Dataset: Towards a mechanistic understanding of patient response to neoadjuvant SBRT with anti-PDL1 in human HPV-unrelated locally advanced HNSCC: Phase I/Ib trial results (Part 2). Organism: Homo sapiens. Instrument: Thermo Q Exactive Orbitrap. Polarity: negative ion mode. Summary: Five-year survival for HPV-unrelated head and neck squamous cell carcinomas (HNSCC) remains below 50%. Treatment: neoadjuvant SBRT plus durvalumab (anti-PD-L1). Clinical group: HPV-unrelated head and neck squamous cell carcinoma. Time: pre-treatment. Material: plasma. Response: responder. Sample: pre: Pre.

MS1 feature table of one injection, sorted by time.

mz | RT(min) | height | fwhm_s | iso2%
212.129 | 1.78 | 7.0e4 | 2 | -
217.017 | 1.78 | 6.8e4 | 3 | -
539.250 | 1.78 | 1.3e5 | 2 | -
446.291 | 1.78 | 7.0e4 | 2 | -
321.147 | 1.78 | 5.7e4 | 2 | -
353.032 | 1.78 | 4.6e4 | 4 | -
195.066 | 1.78 | 4.1e4 | 4 | -
239.128 | 1.78 | 2.7e4 | 6 | -
151.075 | 1.78 | 2.7e4 | 2 | -
241.017 | 1.78 | 2.2e4 | 2 | -
139.075 | 1.78 | 1.8e4 | 3 | -
133.065 | 1.78 | 1.5e4 | 2 | -
157.011 | 1.78 | 1.5e4 | 6 | -
201.113 | 1.79 | 1.6e5 | 2 | -
204.946 | 1.79 | 1.3e5 | 2 | -
497.276 | 1.79 | 5.6e4 | 2 | -
175.079 | 1.79 | 5.5e4 | 5 | -
179.070 | 1.79 | 4.1e4 | 4 | -
237.077 | 1.79 | 2.5e4 | 5 | -
208.940 | 1.79 | 2.5e4 | 2 | -
313.120 | 1.79 | 1.8e4 | 5 | -
127.111 | 1.79 | 1.8e4 | 3 | -
253.108 | 1.79 | 1.7e4 | 4 | -
167.107 | 1.79 | 1.5e4 | 4 | -
169.122 | 1.79 | 1.3e4 | 3 | -
180.102 | 1.80 | 8.8e4 | 2 | -
183.102 | 1.80 | 5.8e4 | 9 | -
227.040 | 1.80 | 3.3e4 | 4 | -
223.101 | 1.80 | 3.2e4 | 2 | -
323.162 | 1.80 | 2.8e4 | 2 | -
371.190 | 1.80 | 2.5e4 | 2 | -
329.109 | 1.80 | 2.0e4 | 5 | -
307.053 | 1.80 | 1.8e4 | 4 | -
118.931 | 1.80 | 1.1e4 | 12 | -
279.048 | 1.80 | 1.1e4 | 3 | -
471.242 | 1.80 | 1.0e5 | 2 | -
363.060 | 1.80 | 8.8e4 | 3 | -
144.922 | 1.80 | 5.6e4 | 6 | -
225.113 | 1.80 | 5.5e4 | 3 | -
377.022 | 1.80 | 4.9e4 | 3 | -
301.041 | 1.80 | 4.6e4 | 5 | -
235.117 | 1.80 | 4.4e4 | 2 | -
276.054 | 1.80 | 3.5e4 | 5 | -
209.085 | 1.80 | 2.8e4 | 3 | -
193.086 | 1.80 | 2.1e4 | 4 | -
377.076 | 1.80 | 1.4e4 | 2 | -
159.938 | 1.80 | 1.3e4 | 6 | -
124.039 | 1.80 | 9.7e3 | 5 | -
345.050 | 1.81 | 1.4e5 | 9 | -
146.024 | 1.81 | 1.3e5 | 5 | -
227.128 | 1.81 | 1.3e5 | 6 | -
427.216 | 1.81 | 8.5e4 | 2 | -
219.113 | 1.81 | 8.5e4 | 2 | -
300.043 | 1.81 | 7.8e4 | 4 | -
343.140 | 1.81 | 7.2e4 | 2 | -
297.134 | 1.81 | 6.1e4 | 2 | -
611.380 | 1.81 | 5.8e4 | 2 | -
267.073 | 1.81 | 5.5e4 | 6 | -
443.141 | 1.81 | 5.3e4 | 5 | -
168.102 | 1.81 | 4.1e4 | 4 | -
251.038 | 1.81 | 3.9e4 | 2 | -
273.171 | 1.81 | 3.4e4 | 4 | -
339.003 | 1.81 | 3.3e4 | 4 | -
287.150 | 1.81 | 3.3e4 | 3 | -
297.065 | 1.81 | 3.1e4 | 7 | -
342.000 | 1.81 | 3.0e4 | 7 | -
433.280 | 1.81 | 3.0e4 | 1 | -
401.916 | 1.81 | 3.0e4 | 3 | -
341.003 | 1.81 | 2.7e4 | 4 | -
265.093 | 1.81 | 2.6e4 | 6 | -
197.118 | 1.81 | 2.5e4 | 11 | -
363.943 | 1.81 | 2.4e4 | 4 | -
302.073 | 1.81 | 2.4e4 | 5 | -
196.842 | 1.81 | 2.0e4 | 8 | -
365.939 | 1.81 | 1.8e4 | 3 | -
160.910 | 1.81 | 1.8e4 | 11 | -
255.033 | 1.81 | 1.7e4 | 2 | -
76.968 | 1.81 | 1.7e4 | 5 | -
92.926 | 1.81 | 1.6e4 | 9 | -
307.065 | 1.81 | 1.4e4 | 3 | -
325.166 | 1.81 | 1.4e4 | 3 | -
281.088 | 1.81 | 1.2e4 | 5 | -
335.021 | 1.81 | 1.2e4 | 6 | -
341.197 | 1.81 | 1.0e4 | 5 | -
343.213 | 1.81 | 9.2e3 | 5 | -
590.346 | 1.82 | 4.0e4 | 6 | -
211.097 | 1.82 | 3.8e4 | 3 | -
399.919 | 1.82 | 2.7e4 | 5 | -
359.171 | 1.82 | 2.2e4 | 2 | -
305.032 | 1.82 | 1.4e4 | 6 | -
278.051 | 1.82 | 1.4e4 | 3 | -
152.967 | 1.82 | 1.2e4 | 3 | -
153.055 | 1.82 | 4.7e4 | 2 | -
237.112 | 1.82 | 2.9e4 | 2 | -
295.155 | 1.82 | 2.2e4 | 3 | -
302.197 | 1.82 | 1.3e4 | 6 | -
244.908 | 1.83 | 1.6e5 | 2 | -
246.905 | 1.83 | 1.5e5 | 2 | -
199.133 | 1.83 | 9.8e4 | 4 | -
149.060 | 1.83 | 8.5e4 | 4 | -
516.294 | 1.83 | 4.9e4 | 2 | -
135.894 | 1.83 | 4.2e4 | 7 | -
288.182 | 1.83 | 1.7e4 | 7 | -
137.891 | 1.83 | 1.4e4 | 6 | -
171.946 | 1.83 | 1.3e4 | 4 | -
94.924 | 1.83 | 1.1e4 | 9 | -
327.181 | 1.83 | 1.0e4 | 6 | -
195.102 | 1.84 | 3.1e4 | 2 | -
155.865 | 1.84 | 2.0e4 | 6 | -
132.899 | 1.84 | 2.0e4 | 7 | -
287.186 | 1.84 | 1.7e4 | 2 | -
604.362 | 1.84 | 1.6e4 | 6 | -
136.015 | 1.84 | 1.3e4 | 3 | -
508.339 | 1.84 | 8.9e3 | 8 | -
395.190 | 1.85 | 6.7e4 | 2 | -
290.197 | 1.86 | 1.6e5 | 2 | -
397.223 | 1.86 | 1.3e5 | 2 | -
187.133 | 1.86 | 1.2e5 | 3 | -
455.247 | 1.86 | 1.1e5 | 1 | -
304.213 | 1.86 | 7.2e4 | 2 | -
272.187 | 1.86 | 5.1e4 | 2 | -
281.139 | 1.86 | 3.1e4 | 3 | -
153.867 | 1.86 | 2.6e4 | 6 | -
208.105 | 1.86 | 2.6e4 | 10 | -
158.126 | 1.86 | 1.2e4 | 4 | -
284.267 | 1.86 | 1.1e4 | 12 | -
259.191 | 1.86 | 1.1e4 | 7 | -
141.066 | 1.86 | 1.0e4 | 11 | -
125.054 | 1.86 | 9.8e3 | 5 | -
136.890 | 1.86 | 1.3e5 | 7 | -
237.098 | 1.86 | 1.1e5 | 8 | -
283.104 | 1.86 | 1.1e5 | 8 | -
195.810 | 1.86 | 6.6e4 | 6 | -
530.302 | 1.86 | 6.3e4 | 4 | 32
564.331 | 1.86 | 6.0e4 | 7 | -
374.254 | 1.86 | 4.6e4 | 1 | -
213.149 | 1.86 | 4.5e4 | 2 | -
151.039 | 1.86 | 4.3e4 | 4 | -
253.144 | 1.86 | 4.3e4 | 3 | -
359.066 | 1.86 | 4.1e4 | 8 | -
251.128 | 1.86 | 4.1e4 | 2 | -
297.119 | 1.86 | 3.6e4 | 9 | -
608.318 | 1.86 | 2.5e4 | 3 | -
285.171 | 1.86 | 2.3e4 | 9 | -
301.166 | 1.86 | 2.3e4 | 3 | -
578.346 | 1.86 | 2.2e4 | 7 | -
297.171 | 1.86 | 1.9e4 | 8 | -
158.911 | 1.86 | 1.8e4 | 7 | -
253.093 | 1.86 | 1.7e4 | 7 | -
127.112 | 1.86 | 1.6e4 | 4 | -
256.236 | 1.86 | 1.6e4 | 14 | -
209.081 | 1.86 | 1.6e4 | 2 | -
205.107 | 1.86 | 1.6e4 | 7 | -
636.350 | 1.86 | 1.5e4 | 7 | -
123.901 | 1.86 | 1.4e4 | 6 | -
134.024 | 1.86 | 1.4e4 | 2 | -
251.113 | 1.86 | 1.3e4 | 7 | -
301.202 | 1.86 | 1.3e4 | 6 | -
245.176 | 1.86 | 1.3e4 | 8 | -
203.093 | 1.86 | 1.1e4 | 11 | -
209.118 | 1.86 | 1.1e4 | 2 | -
403.252 | 1.86 | 1.0e4 | 5 | -
380.257 | 1.86 | 9.6e3 | 5 | -
238.144 | 1.86 | 9.5e3 | 2 | -
197.154 | 1.86 | 9.2e3 | 4 | -
343.071 | 1.86 | 7.8e3 | 3 | -
182.988 | 1.88 | 6.9e4 | 3 | -
775.597 | 1.88 | 1.3e4 | 13 | -
310.164 | 1.89 | 8.7e4 | 1 | -
278.153 | 1.89 | 7.6e4 | 1 | -
222.120 | 1.89 | 5.7e4 | 6 | -
208.109 | 1.89 | 5.6e4 | 7 | -
223.028 | 1.89 | 2.7e4 | 3 | -
169.122 | 1.89 | 2.3e4 | 3 | -
378.241 | 1.89 | 2.0e4 | 11 | -
226.145 | 1.89 | 1.3e4 | 2 | -
482.255 | 1.89 | 1.2e4 | 7 | -
267.109 | 1.89 | 1.1e4 | 8 | -
189.094 | 1.89 | 8.8e3 | 4 | -
161.099 | 1.90 | 7.4e4 | 9 | -
254.176 | 1.90 | 6.3e4 | 2 | -
449.254 | 1.90 | 4.3e4 | 2 | -
329.233 | 1.90 | 3.8e4 | 2 | -
199.804 | 1.90 | 3.5e4 | 6 | -
227.165 | 1.90 | 3.5e4 | 2 | -
225.149 | 1.90 | 2.2e4 | 2 | -
857.675 | 1.90 | 1.8e4 | 7 | -
273.075 | 1.90 | 1.2e4 | 7 | -
747.566 | 1.90 | 1.0e5 | 14 | -
804.576 | 1.90 | 9.8e4 | 15 | 14
197.807 | 1.90 | 8.8e4 | 6 | -
201.149 | 1.90 | 8.3e4 | 3 | -
421.223 | 1.90 | 6.5e4 | 1 | -
325.165 | 1.90 | 5.8e4 | 2 | -
135.944 | 1.90 | 4.5e4 | 7 | -
558.333 | 1.90 | 4.3e4 | 8 | 39
295.086 | 1.90 | 4.1e4 | 10 | -
827.564 | 1.90 | 3.8e4 | 14 | -
854.591 | 1.90 | 2.7e4 | 15 | -
209.102 | 1.90 | 2.5e4 | 8 | -
